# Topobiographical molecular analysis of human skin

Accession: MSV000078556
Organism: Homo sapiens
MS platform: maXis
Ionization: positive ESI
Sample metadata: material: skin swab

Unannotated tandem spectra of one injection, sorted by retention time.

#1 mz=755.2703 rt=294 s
ms2 <- data.frame(productMz = c(107.083, 117.064, 118.068, 129.069, 157.098, 179.063, 211.164, 352.199, 664.071, 722.479),
  rel_int = c(1.00, 0.62, 0.65, 0.62, 0.65, 0.70, 0.70, 0.65, 0.65, 0.65))

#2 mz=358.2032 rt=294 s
ms2 <- data.frame(productMz = c(96.086, 98.975, 105.032, 109.098, 131.085, 163.074, 164.076, 236.102, 293.992, 341.208),
  rel_int = c(0.06, 0.06, 0.38, 0.08, 0.06, 1.00, 0.18, 0.06, 0.05, 0.05))

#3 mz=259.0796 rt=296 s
ms2 <- data.frame(productMz = c(103.073, 141.090, 161.132, 199.141, 225.149, 230.101, 241.077, 242.146, 257.036, 257.248),
  rel_int = c(0.41, 1.00, 0.43, 0.44, 0.44, 0.41, 0.44, 0.43, 0.46, 0.54))

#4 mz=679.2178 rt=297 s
ms2 <- data.frame(productMz = c(111.844, 178.112, 232.053, 337.102, 338.106, 364.853, 365.133, 366.138, 557.677, 610.544),
  rel_int = c(0.05, 0.05, 0.05, 0.55, 0.17, 0.06, 1.00, 0.37, 0.05, 0.05))

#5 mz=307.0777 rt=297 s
ms2 <- data.frame(productMz = c(149.128, 177.088, 183.081, 201.086, 209.123, 249.095, 255.064, 269.069, 289.177, 291.189),
  rel_int = c(0.63, 0.82, 0.68, 0.63, 0.68, 0.68, 0.66, 0.87, 0.92, 1.00))

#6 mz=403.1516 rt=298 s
ms2 <- data.frame(productMz = c(91.055, 105.030, 111.040, 116.055, 201.109, 289.168, 346.195, 375.161, 387.201, 401.216),
  rel_int = c(0.32, 0.82, 0.72, 0.36, 0.33, 0.33, 0.39, 0.36, 1.00, 0.42))

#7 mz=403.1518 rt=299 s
ms2 <- data.frame(productMz = c(105.034, 129.054, 163.075, 183.101, 201.110, 255.156, 311.147, 329.155, 330.171, 401.216),
  rel_int = c(0.19, 0.22, 0.15, 0.18, 1.00, 0.15, 0.20, 0.31, 0.14, 0.26))

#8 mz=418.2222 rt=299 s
ms2 <- data.frame(productMz = c(101.060, 111.044, 201.109, 219.119, 225.147, 329.157, 383.231, 401.214, 402.218, 403.207),
  rel_int = c(0.11, 0.10, 0.57, 0.09, 0.08, 0.22, 0.12, 1.00, 0.30, 0.09))

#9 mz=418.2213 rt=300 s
ms2 <- data.frame(productMz = c(105.066, 124.146, 129.051, 179.002, 183.101, 201.109, 278.182, 329.157, 401.215, 402.221),
  rel_int = c(0.09, 0.08, 0.23, 0.08, 0.11, 0.42, 0.08, 0.25, 1.00, 0.30))

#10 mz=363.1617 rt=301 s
ms2 <- data.frame(productMz = c(105.032, 106.035, 163.075, 164.077, 177.087, 178.101, 219.134, 243.096, 275.094, 282.109),
  rel_int = c(0.68, 0.28, 1.00, 0.33, 0.48, 0.20, 0.22, 0.22, 0.22, 0.23))

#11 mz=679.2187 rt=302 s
ms2 <- data.frame(productMz = c(179.002, 213.113, 298.166, 337.102, 338.102, 339.106, 339.206, 365.133, 366.136, 663.349),
  rel_int = c(0.05, 0.06, 0.05, 0.48, 0.10, 0.06, 0.07, 1.00, 0.19, 0.06))

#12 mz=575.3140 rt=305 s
ms2 <- data.frame(productMz = c(227.127, 337.102, 365.133, 369.224, 387.234, 388.238, 415.230, 416.239, 539.318, 557.326),
  rel_int = c(0.82, 0.79, 0.48, 0.60, 1.00, 0.33, 0.88, 0.36, 0.35, 0.91))

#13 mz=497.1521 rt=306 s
ms2 <- data.frame(productMz = c(177.009, 185.061, 195.067, 261.107, 277.066, 325.944, 337.101, 337.396, 348.103, 351.170),
  rel_int = c(0.44, 0.52, 0.46, 1.00, 0.46, 0.52, 0.71, 0.44, 0.87, 0.46))

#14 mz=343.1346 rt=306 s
ms2 <- data.frame(productMz = c(105.032, 106.036, 152.110, 163.074, 164.076, 175.095, 176.043, 249.176, 273.227, 285.236),
  rel_int = c(0.45, 0.06, 0.05, 1.00, 0.11, 0.06, 0.05, 0.08, 0.05, 0.05))

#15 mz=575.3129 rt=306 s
ms2 <- data.frame(productMz = c(227.125, 245.136, 337.102, 365.133, 369.224, 387.234, 399.235, 415.232, 539.321, 557.328),
  rel_int = c(0.54, 0.20, 0.59, 0.33, 0.30, 1.00, 0.27, 0.42, 0.47, 0.54))

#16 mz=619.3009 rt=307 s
ms2 <- data.frame(productMz = c(101.058, 111.042, 201.109, 273.166, 401.215, 402.220, 473.269, 474.278, 601.319, 602.323),
  rel_int = c(0.26, 0.30, 0.83, 0.56, 0.90, 0.23, 0.25, 0.17, 1.00, 0.40))

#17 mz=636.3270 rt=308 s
ms2 <- data.frame(productMz = c(101.058, 111.043, 129.053, 201.110, 273.168, 401.213, 473.273, 601.318, 602.326, 619.333),
  rel_int = c(0.16, 0.21, 0.23, 0.64, 0.22, 0.47, 0.21, 1.00, 0.20, 0.31))

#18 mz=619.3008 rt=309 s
ms2 <- data.frame(productMz = c(111.042, 129.053, 201.110, 273.167, 401.214, 402.217, 473.274, 529.260, 601.318, 602.322),
  rel_int = c(0.38, 0.12, 0.57, 0.30, 0.61, 0.13, 0.20, 0.18, 1.00, 0.27))

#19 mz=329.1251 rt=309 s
ms2 <- data.frame(productMz = c(105.033, 107.082, 149.058, 158.995, 191.177, 193.032, 201.111, 279.229, 309.194, 315.121),
  rel_int = c(0.13, 0.13, 1.00, 0.08, 0.21, 0.08, 0.14, 0.10, 0.08, 0.21))

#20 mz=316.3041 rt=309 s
ms2 <- data.frame(productMz = c(105.031, 106.036, 130.061, 149.058, 150.065, 177.088, 236.105, 269.264, 273.980, 279.231),
  rel_int = c(0.32, 0.06, 0.06, 1.00, 0.23, 0.10, 0.06, 0.08, 0.06, 0.09))

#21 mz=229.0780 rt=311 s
ms2 <- data.frame(productMz = c(105.036, 145.012, 159.029, 166.999, 185.014, 186.954, 203.024, 225.074, 227.077, 227.120),
  rel_int = c(1.00, 0.55, 0.71, 0.65, 0.78, 0.71, 0.69, 0.61, 0.61, 0.63))

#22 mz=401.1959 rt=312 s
ms2 <- data.frame(productMz = c(101.058, 111.040, 129.054, 183.099, 201.110, 202.115, 203.117, 255.155, 273.167, 274.169),
  rel_int = c(0.15, 0.27, 0.08, 0.07, 1.00, 0.14, 0.06, 0.12, 0.31, 0.08))

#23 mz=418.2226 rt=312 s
ms2 <- data.frame(productMz = c(101.058, 111.041, 201.110, 255.161, 273.167, 401.216, 401.928, 402.218, 403.219),
  rel_int = c(0.02, 0.05, 0.04, 0.01, 0.02, 1.00, 0.01, 0.21, 0.04))

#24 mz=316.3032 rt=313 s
ms2 <- data.frame(productMz = c(105.031, 106.037, 149.058, 150.061, 163.073, 208.061, 212.107, 226.081, 228.088, 275.074),
  rel_int = c(0.17, 0.09, 1.00, 0.10, 0.08, 0.05, 0.05, 0.16, 0.05, 0.08))

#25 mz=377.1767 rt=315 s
ms2 <- data.frame(productMz = c(105.031, 111.042, 129.054, 135.117, 151.093, 177.089, 178.092, 183.099, 201.109, 255.153),
  rel_int = c(0.42, 0.16, 0.07, 0.07, 0.06, 1.00, 0.14, 0.13, 0.06, 0.06))

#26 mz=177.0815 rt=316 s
ms2 <- data.frame(productMz = c(104.001, 105.032, 106.036, 106.991, 120.968, 123.043, 124.045, 138.029, 148.096, 168.066),
  rel_int = c(0.02, 1.00, 0.10, 0.02, 0.02, 0.22, 0.04, 0.02, 0.02, 0.02))

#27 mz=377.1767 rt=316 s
ms2 <- data.frame(productMz = c(105.031, 111.040, 129.052, 135.116, 177.089, 178.087, 183.100, 191.174, 201.108, 255.162),
  rel_int = c(0.40, 0.13, 0.11, 0.10, 1.00, 0.09, 0.26, 0.16, 0.16, 0.16))

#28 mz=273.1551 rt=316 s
ms2 <- data.frame(productMz = c(101.058, 111.042, 112.046, 123.074, 129.052, 147.063, 165.084, 187.125, 201.112, 257.063),
  rel_int = c(0.35, 1.00, 0.16, 0.17, 0.92, 0.19, 0.16, 0.17, 0.52, 0.18))

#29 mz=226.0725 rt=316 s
ms2 <- data.frame(productMz = c(95.048, 105.033, 141.021, 141.090, 160.993, 165.066, 179.004, 184.981, 197.008, 203.017),
  rel_int = c(0.63, 0.91, 0.74, 0.61, 1.00, 0.61, 0.72, 0.87, 0.85, 0.59))

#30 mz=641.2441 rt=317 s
ms2 <- data.frame(productMz = c(116.063, 123.080, 129.063, 157.078, 172.119, 199.144, 229.140, 451.731, 589.383, 639.262),
  rel_int = c(0.83, 0.71, 0.71, 0.89, 0.83, 1.00, 0.74, 0.89, 0.80, 0.83))

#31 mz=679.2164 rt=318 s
ms2 <- data.frame(productMz = c(226.075, 300.109, 337.102, 338.106, 365.134, 366.139, 367.146, 459.957, 471.253, 557.218),
  rel_int = c(0.06, 0.05, 0.51, 0.12, 1.00, 0.23, 0.08, 0.05, 0.05, 0.05))

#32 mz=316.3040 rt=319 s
ms2 <- data.frame(productMz = c(105.031, 106.087, 116.997, 149.058, 150.059, 177.090, 178.091, 195.084, 226.081, 255.226),
  rel_int = c(0.18, 0.09, 0.04, 1.00, 0.11, 0.10, 0.04, 0.04, 0.06, 0.04))

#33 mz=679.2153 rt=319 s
ms2 <- data.frame(productMz = c(172.121, 184.845, 225.095, 277.089, 337.101, 338.104, 365.135, 366.137, 367.134, 489.281),
  rel_int = c(0.06, 0.07, 0.06, 0.06, 0.71, 0.13, 1.00, 0.15, 0.07, 0.06))

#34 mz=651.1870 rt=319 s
ms2 <- data.frame(productMz = c(196.054, 197.021, 201.018, 237.105, 261.099, 337.101, 338.104, 339.106, 472.090, 649.387),
  rel_int = c(0.08, 0.07, 0.07, 0.09, 0.08, 1.00, 0.27, 0.11, 0.08, 0.11))

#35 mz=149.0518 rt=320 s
ms2 <- data.frame(productMz = c(105.031, 106.039, 130.006, 131.999),
  rel_int = c(1.00, 0.23, 0.32, 0.10))

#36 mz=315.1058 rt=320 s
ms2 <- data.frame(productMz = c(105.031, 106.034, 133.094, 149.058, 150.061, 177.088, 255.226, 299.259, 313.162, 313.197),
  rel_int = c(0.30, 0.05, 0.02, 1.00, 0.09, 0.02, 0.02, 0.02, 0.04, 0.02))

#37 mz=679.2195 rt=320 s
ms2 <- data.frame(productMz = c(134.997, 164.122, 337.104, 338.105, 339.105, 365.133, 365.225, 366.136, 676.869, 677.324),
  rel_int = c(0.03, 0.02, 0.61, 0.12, 0.03, 1.00, 0.03, 0.36, 0.02, 0.02))

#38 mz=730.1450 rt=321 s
ms2 <- data.frame(productMz = c(105.030, 149.057, 178.998, 197.010, 215.022, 416.062, 417.067, 418.062, 434.074, 435.077),
  rel_int = c(0.21, 0.47, 0.14, 0.18, 0.10, 1.00, 0.24, 0.07, 0.98, 0.22))

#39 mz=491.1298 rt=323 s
ms2 <- data.frame(productMz = c(105.032, 149.058, 249.042, 267.052, 334.094, 335.098, 371.079, 389.088, 475.104, 476.107),
  rel_int = c(0.12, 0.21, 0.03, 0.04, 1.00, 0.10, 0.06, 0.03, 0.19, 0.05))

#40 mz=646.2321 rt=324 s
ms2 <- data.frame(productMz = c(105.032, 106.032, 149.058, 150.059, 315.121, 316.121, 332.147, 335.184, 337.103),
  rel_int = c(0.07, 0.01, 0.45, 0.07, 0.14, 0.05, 0.04, 0.01, 1.00))

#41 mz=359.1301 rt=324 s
ms2 <- data.frame(productMz = c(105.032, 106.033, 135.110, 149.058, 150.062, 163.073, 164.080, 179.003, 217.067, 348.185),
  rel_int = c(0.59, 0.07, 0.04, 1.00, 0.18, 0.48, 0.09, 0.04, 0.04, 0.04))

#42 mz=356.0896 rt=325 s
ms2 <- data.frame(productMz = c(105.032, 109.105, 149.058, 196.129, 239.130, 249.048, 271.151, 293.070, 312.158, 313.196),
  rel_int = c(0.21, 0.06, 1.00, 0.07, 0.06, 0.06, 0.07, 0.06, 0.06, 0.06))

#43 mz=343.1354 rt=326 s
ms2 <- data.frame(productMz = c(105.031, 106.035, 162.955, 163.073, 164.079, 173.137, 253.162, 261.042, 273.221, 327.140),
  rel_int = c(0.36, 0.06, 0.06, 1.00, 0.13, 0.05, 0.06, 0.06, 0.06, 0.06))

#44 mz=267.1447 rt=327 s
ms2 <- data.frame(productMz = c(96.094, 105.032, 106.037, 149.058, 150.060, 151.065, 207.056, 238.040, 265.175, 265.212),
  rel_int = c(0.04, 0.42, 0.05, 1.00, 0.10, 0.04, 0.03, 0.03, 0.07, 0.07))

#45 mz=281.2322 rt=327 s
ms2 <- data.frame(productMz = c(105.033, 124.117, 133.097, 149.058, 175.150, 179.139, 189.162, 221.225, 245.226, 263.236),
  rel_int = c(0.23, 0.06, 0.09, 1.00, 0.08, 0.09, 0.10, 0.08, 0.16, 0.10))

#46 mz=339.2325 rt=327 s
ms2 <- data.frame(productMz = c(105.031, 153.080, 157.041, 197.105, 253.115, 263.199, 270.147, 304.305, 322.218, 337.102),
  rel_int = c(0.02, 0.02, 0.02, 0.02, 0.02, 0.02, 0.02, 0.02, 0.02, 1.00))

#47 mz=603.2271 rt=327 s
ms2 <- data.frame(productMz = c(220.788, 262.113, 289.139, 290.143, 291.194, 337.102, 338.103, 365.132, 366.133, 498.134),
  rel_int = c(0.08, 0.08, 1.00, 0.26, 0.08, 0.48, 0.13, 0.13, 0.16, 0.09))

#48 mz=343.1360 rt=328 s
ms2 <- data.frame(productMz = c(105.032, 106.037, 133.036, 163.074, 164.078, 201.108, 228.130, 273.188, 284.036, 325.172),
  rel_int = c(0.54, 0.07, 0.05, 1.00, 0.32, 0.06, 0.05, 0.05, 0.06, 0.05))

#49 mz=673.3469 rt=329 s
ms2 <- data.frame(productMz = c(101.058, 111.043, 129.053, 201.110, 202.113, 255.157, 273.168, 274.171, 401.218, 601.315),
  rel_int = c(0.18, 0.67, 0.43, 0.59, 0.12, 0.17, 1.00, 0.12, 0.17, 0.36))

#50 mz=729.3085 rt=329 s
ms2 <- data.frame(productMz = c(95.083, 177.110, 199.075, 221.154, 229.086, 257.071, 307.905, 439.161, 727.314, 727.402),
  rel_int = c(0.42, 0.38, 0.48, 0.40, 0.38, 0.60, 0.40, 0.58, 1.00, 0.85))

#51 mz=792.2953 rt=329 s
ms2 <- data.frame(productMz = c(111.041, 183.101, 241.073, 257.069, 273.165, 275.079, 329.131, 347.133, 439.159, 441.172),
  rel_int = c(0.48, 0.29, 0.38, 0.96, 0.32, 1.00, 0.44, 0.36, 0.77, 0.99))

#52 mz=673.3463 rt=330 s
ms2 <- data.frame(productMz = c(99.041, 101.058, 111.042, 129.053, 165.089, 201.109, 273.168, 401.214, 601.319, 602.319),
  rel_int = c(0.10, 0.27, 0.41, 0.13, 0.10, 0.34, 1.00, 0.13, 0.19, 0.12))

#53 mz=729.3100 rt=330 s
ms2 <- data.frame(productMz = c(155.089, 191.103, 225.163, 333.819, 337.097, 401.202, 412.235, 434.076, 444.190, 727.321),
  rel_int = c(0.28, 0.27, 0.28, 0.34, 0.37, 0.28, 0.44, 0.33, 0.29, 1.00))

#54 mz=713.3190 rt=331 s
ms2 <- data.frame(productMz = c(101.058, 111.043, 112.043, 129.052, 202.115, 273.161, 365.668, 370.160, 417.083, 441.209),
  rel_int = c(0.34, 0.36, 0.37, 0.58, 0.34, 0.43, 0.47, 0.35, 0.33, 1.00))

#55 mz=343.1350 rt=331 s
ms2 <- data.frame(productMz = c(105.031, 123.045, 163.075, 164.075, 175.115, 193.118, 197.150, 233.094, 271.216, 291.195),
  rel_int = c(0.37, 0.06, 1.00, 0.14, 0.06, 0.11, 0.06, 0.06, 0.07, 0.08))

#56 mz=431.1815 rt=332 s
ms2 <- data.frame(productMz = c(116.076, 155.069, 164.112, 194.122, 224.943, 235.965, 251.031, 278.816, 301.174, 303.671),
  rel_int = c(0.85, 0.82, 0.82, 0.85, 0.89, 1.00, 0.93, 0.85, 0.96, 0.82))

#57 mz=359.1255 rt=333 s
ms2 <- data.frame(productMz = c(105.032, 106.033, 139.084, 163.074, 164.077, 223.078, 231.089, 324.263, 340.151, 357.166),
  rel_int = c(0.33, 0.04, 0.05, 1.00, 0.05, 0.04, 0.04, 0.04, 0.04, 0.04))

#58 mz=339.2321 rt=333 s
ms2 <- data.frame(productMz = c(108.085, 133.064, 137.091, 142.076, 151.111, 158.074, 273.139, 307.177, 337.103, 337.234),
  rel_int = c(0.03, 0.04, 0.03, 0.03, 0.04, 0.04, 0.04, 0.03, 1.00, 0.10))

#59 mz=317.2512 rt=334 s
ms2 <- data.frame(productMz = c(105.032, 137.133, 149.058, 149.128, 150.061, 155.143, 189.159, 199.127, 245.225, 281.243),
  rel_int = c(0.37, 0.16, 1.00, 0.20, 0.11, 0.10, 0.10, 0.16, 0.17, 0.13))

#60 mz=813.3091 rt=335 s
ms2 <- data.frame(productMz = c(119.087, 126.098, 157.101, 165.122, 194.992, 255.114, 365.134, 372.137, 513.254, 782.425),
  rel_int = c(0.71, 0.77, 0.74, 0.81, 0.71, 0.74, 0.77, 0.74, 0.81, 1.00))

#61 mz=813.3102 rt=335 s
ms2 <- data.frame(productMz = c(117.067, 119.081, 145.096, 156.071, 251.175, 261.106, 311.195, 339.729, 453.221, 733.368),
  rel_int = c(0.57, 0.55, 0.64, 0.60, 0.86, 1.00, 0.90, 0.60, 0.64, 0.57))

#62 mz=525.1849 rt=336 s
ms2 <- data.frame(productMz = c(177.110, 182.090, 189.009, 195.078, 262.123, 282.149, 305.090, 365.139, 373.176, 443.498),
  rel_int = c(0.69, 0.72, 0.69, 0.61, 0.67, 0.78, 1.00, 0.69, 0.69, 0.69))

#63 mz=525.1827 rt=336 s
ms2 <- data.frame(productMz = c(107.048, 134.086, 141.086, 149.089, 207.130, 331.266, 368.254, 430.131, 500.479, 509.316),
  rel_int = c(0.77, 1.00, 0.93, 0.77, 0.77, 0.90, 0.93, 0.80, 0.80, 0.97))

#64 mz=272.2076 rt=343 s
ms2 <- data.frame(productMz = c(90.054, 91.058, 95.084, 109.100, 110.103, 123.115, 165.163, 183.172, 184.177, 254.209),
  rel_int = c(0.42, 0.08, 0.19, 0.44, 0.12, 0.24, 0.09, 1.00, 0.14, 0.08))

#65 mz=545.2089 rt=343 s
ms2 <- data.frame(productMz = c(105.032, 109.105, 177.088, 254.209, 272.220, 273.223, 274.230, 337.102, 379.199, 380.200),
  rel_int = c(0.06, 0.02, 0.03, 0.02, 1.00, 0.17, 0.02, 0.04, 0.03, 0.02))

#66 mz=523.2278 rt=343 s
ms2 <- data.frame(productMz = c(101.059, 105.032, 111.041, 177.089, 178.092, 201.110, 377.192, 378.198, 401.215, 505.242),
  rel_int = c(0.06, 0.18, 0.08, 1.00, 0.18, 0.53, 0.61, 0.16, 0.13, 0.07))

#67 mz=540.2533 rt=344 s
ms2 <- data.frame(productMz = c(105.032, 177.089, 178.094, 201.110, 272.220, 377.193, 378.196, 401.211, 505.241, 523.252),
  rel_int = c(0.47, 0.74, 0.21, 0.67, 1.00, 0.52, 0.16, 0.21, 0.16, 0.16))

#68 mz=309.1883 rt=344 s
ms2 <- data.frame(productMz = c(105.038, 123.041, 165.125, 193.121, 194.123, 267.152, 291.192, 292.195, 293.205, 307.150),
  rel_int = c(0.04, 0.06, 0.07, 1.00, 0.16, 0.05, 0.11, 0.06, 0.06, 0.09))

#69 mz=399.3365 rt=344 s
ms2 <- data.frame(productMz = c(145.123, 157.096, 161.136, 284.126, 296.293, 297.295, 303.154, 339.158, 346.191, 382.233),
  rel_int = c(0.08, 0.08, 0.08, 0.09, 1.00, 0.29, 0.09, 0.09, 0.09, 0.08))

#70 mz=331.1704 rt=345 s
ms2 <- data.frame(productMz = c(97.100, 105.033, 142.066, 149.057, 150.063, 151.055, 177.086, 183.167, 189.162, 227.128),
  rel_int = c(0.04, 0.24, 0.03, 1.00, 0.08, 0.04, 0.03, 0.04, 0.04, 0.04))

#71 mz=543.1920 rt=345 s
ms2 <- data.frame(productMz = c(105.031, 120.084, 337.104, 341.245, 413.727, 487.335, 498.496, 498.990, 507.496, 508.492),
  rel_int = c(0.49, 0.43, 0.63, 0.43, 0.43, 0.46, 1.00, 0.43, 0.55, 0.58))

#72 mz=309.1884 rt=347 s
ms2 <- data.frame(productMz = c(109.028, 109.100, 153.091, 163.073, 165.088, 171.096, 245.188, 263.198, 291.194, 292.194),
  rel_int = c(0.06, 0.09, 0.08, 0.13, 0.13, 0.09, 0.15, 0.27, 1.00, 0.10))

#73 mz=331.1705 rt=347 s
ms2 <- data.frame(productMz = c(105.032, 149.058, 150.060, 151.062, 161.133, 195.176, 243.106, 264.077, 311.197, 329.084),
  rel_int = c(0.35, 1.00, 0.22, 0.07, 0.07, 0.07, 0.09, 0.07, 0.07, 0.32))

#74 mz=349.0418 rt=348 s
ms2 <- data.frame(productMz = c(105.032, 117.094, 153.031, 158.107, 225.140, 289.175, 328.184, 330.089, 339.169, 346.273),
  rel_int = c(0.80, 0.88, 0.80, 0.92, 0.96, 0.80, 0.88, 1.00, 0.96, 0.84))

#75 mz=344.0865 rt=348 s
ms2 <- data.frame(productMz = c(105.032, 152.060, 153.067, 163.074, 168.055, 215.024, 227.081, 251.045, 327.077, 328.080),
  rel_int = c(0.07, 0.12, 0.03, 0.12, 0.02, 0.02, 0.03, 0.03, 1.00, 0.17))

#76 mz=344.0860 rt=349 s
ms2 <- data.frame(productMz = c(97.096, 105.033, 152.063, 159.035, 163.074, 164.075, 169.088, 228.086, 327.076, 328.079),
  rel_int = c(0.07, 0.29, 0.07, 0.07, 0.89, 0.13, 0.07, 0.08, 1.00, 0.12))

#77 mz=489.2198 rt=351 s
ms2 <- data.frame(productMz = c(139.084, 199.120, 282.206, 295.057, 302.162, 321.027, 334.103, 335.172, 344.296, 360.946),
  rel_int = c(0.76, 0.83, 0.83, 0.83, 0.86, 0.86, 1.00, 0.90, 0.79, 0.79))

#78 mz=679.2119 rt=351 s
ms2 <- data.frame(productMz = c(238.089, 337.103, 338.104, 339.105, 365.135, 366.135, 367.136, 387.260, 476.042, 677.335),
  rel_int = c(0.04, 0.64, 0.08, 0.05, 1.00, 0.36, 0.08, 0.04, 0.04, 0.05))

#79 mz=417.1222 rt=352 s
ms2 <- data.frame(productMz = c(175.913, 257.189, 272.098, 273.027, 283.182, 353.233, 373.138, 381.088, 401.216, 402.210),
  rel_int = c(0.44, 0.44, 0.42, 1.00, 0.44, 0.46, 0.46, 0.46, 0.58, 0.52))

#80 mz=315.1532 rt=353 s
ms2 <- data.frame(productMz = c(95.087, 105.031, 119.103, 149.057, 150.059, 175.010, 219.207, 304.680, 313.158, 313.228),
  rel_int = c(0.08, 0.37, 0.10, 1.00, 0.23, 0.10, 0.08, 0.08, 0.25, 0.19))

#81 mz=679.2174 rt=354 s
ms2 <- data.frame(productMz = c(337.102, 337.196, 338.106, 338.264, 339.104, 339.209, 365.134, 366.136, 367.139, 677.336),
  rel_int = c(1.00, 0.03, 0.31, 0.03, 0.06, 0.02, 0.93, 0.21, 0.03, 0.04))

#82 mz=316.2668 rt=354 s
ms2 <- data.frame(productMz = c(105.031, 106.085, 107.086, 149.058, 150.061, 151.061, 255.229, 256.232, 298.269, 301.212),
  rel_int = c(0.26, 1.00, 0.13, 0.77, 0.26, 0.10, 0.23, 0.19, 0.10, 0.08))

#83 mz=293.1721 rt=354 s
ms2 <- data.frame(productMz = c(98.983, 131.979, 150.976, 153.029, 155.029, 169.163, 179.004, 180.006, 200.072, 219.031),
  rel_int = c(0.20, 0.10, 0.09, 1.00, 0.09, 0.11, 0.11, 0.09, 0.10, 0.09))

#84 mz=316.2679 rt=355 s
ms2 <- data.frame(productMz = c(105.031, 106.039, 106.084, 107.083, 149.059, 150.061, 175.010, 196.096, 255.228, 298.274),
  rel_int = c(0.34, 0.08, 0.34, 0.12, 1.00, 0.21, 0.18, 0.07, 0.21, 0.11))

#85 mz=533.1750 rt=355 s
ms2 <- data.frame(productMz = c(105.032, 106.035, 163.072, 362.125, 363.127, 364.127, 399.110, 503.135, 504.140, 505.144),
  rel_int = c(0.22, 0.04, 0.13, 1.00, 0.14, 0.03, 0.04, 0.34, 0.14, 0.04))

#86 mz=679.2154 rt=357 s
ms2 <- data.frame(productMz = c(321.676, 337.103, 338.104, 339.111, 365.133, 366.137, 367.140, 368.147, 655.095, 676.395),
  rel_int = c(0.02, 1.00, 0.19, 0.03, 0.95, 0.29, 0.04, 0.02, 0.03, 0.04))

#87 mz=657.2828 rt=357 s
ms2 <- data.frame(productMz = c(209.146, 265.164, 315.176, 364.779, 365.133, 366.137, 366.280, 367.142, 623.427, 641.440),
  rel_int = c(0.06, 0.07, 0.07, 0.07, 1.00, 0.54, 0.06, 0.07, 0.10, 0.14))

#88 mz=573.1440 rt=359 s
ms2 <- data.frame(productMz = c(109.100, 161.093, 233.072, 271.161, 277.225, 287.100, 337.104, 365.135, 518.809, 544.771),
  rel_int = c(0.16, 0.16, 0.28, 0.18, 0.17, 0.16, 1.00, 0.41, 0.27, 0.19))

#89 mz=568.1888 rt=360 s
ms2 <- data.frame(productMz = c(105.032, 149.058, 150.061, 193.084, 194.087, 341.099, 342.103, 385.117, 453.335, 511.135),
  rel_int = c(0.19, 1.00, 0.16, 0.74, 0.12, 0.85, 0.18, 0.05, 0.03, 0.03))

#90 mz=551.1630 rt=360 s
ms2 <- data.frame(productMz = c(105.031, 149.058, 150.068, 185.115, 193.085, 247.103, 261.106, 341.094, 538.506, 549.361),
  rel_int = c(0.21, 1.00, 0.11, 0.12, 0.53, 0.12, 0.30, 0.16, 0.20, 0.11))

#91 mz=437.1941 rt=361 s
ms2 <- data.frame(productMz = c(105.032, 115.073, 123.051, 177.088, 178.093, 281.098, 315.177, 316.180, 377.192, 378.195),
  rel_int = c(0.23, 0.32, 0.03, 1.00, 0.12, 0.03, 0.12, 0.03, 0.10, 0.04))

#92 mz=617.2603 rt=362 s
ms2 <- data.frame(productMz = c(105.031, 149.092, 317.209, 318.212, 321.107, 322.109, 372.670, 491.300, 604.416, 615.287),
  rel_int = c(0.05, 0.06, 0.19, 0.06, 1.00, 0.21, 0.05, 0.06, 0.06, 0.07))

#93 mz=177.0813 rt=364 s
ms2 <- data.frame(productMz = c(91.057, 105.032, 105.072, 106.035, 107.037, 123.043, 124.046, 124.075, 138.031, 175.147),
  rel_int = c(0.01, 1.00, 0.02, 0.10, 0.01, 0.20, 0.02, 0.02, 0.02, 0.01))

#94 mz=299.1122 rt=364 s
ms2 <- data.frame(productMz = c(105.032, 106.035, 123.042, 177.089, 178.092, 257.241),
  rel_int = c(0.20, 0.04, 0.03, 1.00, 0.10, 0.01))

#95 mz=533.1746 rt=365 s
ms2 <- data.frame(productMz = c(105.032, 163.073, 178.998, 362.125, 363.129, 364.126, 381.098, 399.107, 400.112, 503.135),
  rel_int = c(0.12, 0.12, 0.05, 1.00, 0.11, 0.05, 0.14, 0.15, 0.08, 0.15))

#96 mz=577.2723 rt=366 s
ms2 <- data.frame(productMz = c(105.032, 111.043, 123.042, 129.049, 177.089, 178.092, 255.154, 365.134, 377.193, 402.211),
  rel_int = c(0.48, 0.11, 0.14, 0.10, 1.00, 0.15, 0.08, 0.17, 0.11, 0.09))

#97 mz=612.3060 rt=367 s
ms2 <- data.frame(productMz = c(105.032, 111.042, 177.089, 273.168, 317.131, 377.194, 401.216, 473.271, 577.298, 595.309),
  rel_int = c(0.32, 0.17, 1.00, 0.32, 0.22, 0.34, 0.37, 0.15, 0.27, 0.13))

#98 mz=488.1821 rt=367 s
ms2 <- data.frame(productMz = c(105.032, 177.089, 257.069, 275.076, 317.131, 318.137, 319.132, 320.135, 338.042, 457.171),
  rel_int = c(0.17, 0.09, 0.11, 0.10, 1.00, 0.14, 0.06, 0.27, 0.07, 0.17))

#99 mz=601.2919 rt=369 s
ms2 <- data.frame(productMz = c(101.058, 111.042, 119.070, 129.052, 201.110, 202.113, 261.109, 365.133, 366.132, 401.214),
  rel_int = c(0.10, 0.33, 0.06, 0.12, 1.00, 0.10, 0.26, 0.34, 0.09, 0.28))

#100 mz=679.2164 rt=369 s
ms2 <- data.frame(productMz = c(121.105, 246.070, 319.189, 337.103, 337.204, 338.104, 365.134, 366.138, 367.141, 485.756),
  rel_int = c(0.02, 0.02, 0.02, 0.42, 0.02, 0.09, 1.00, 0.25, 0.04, 0.02))
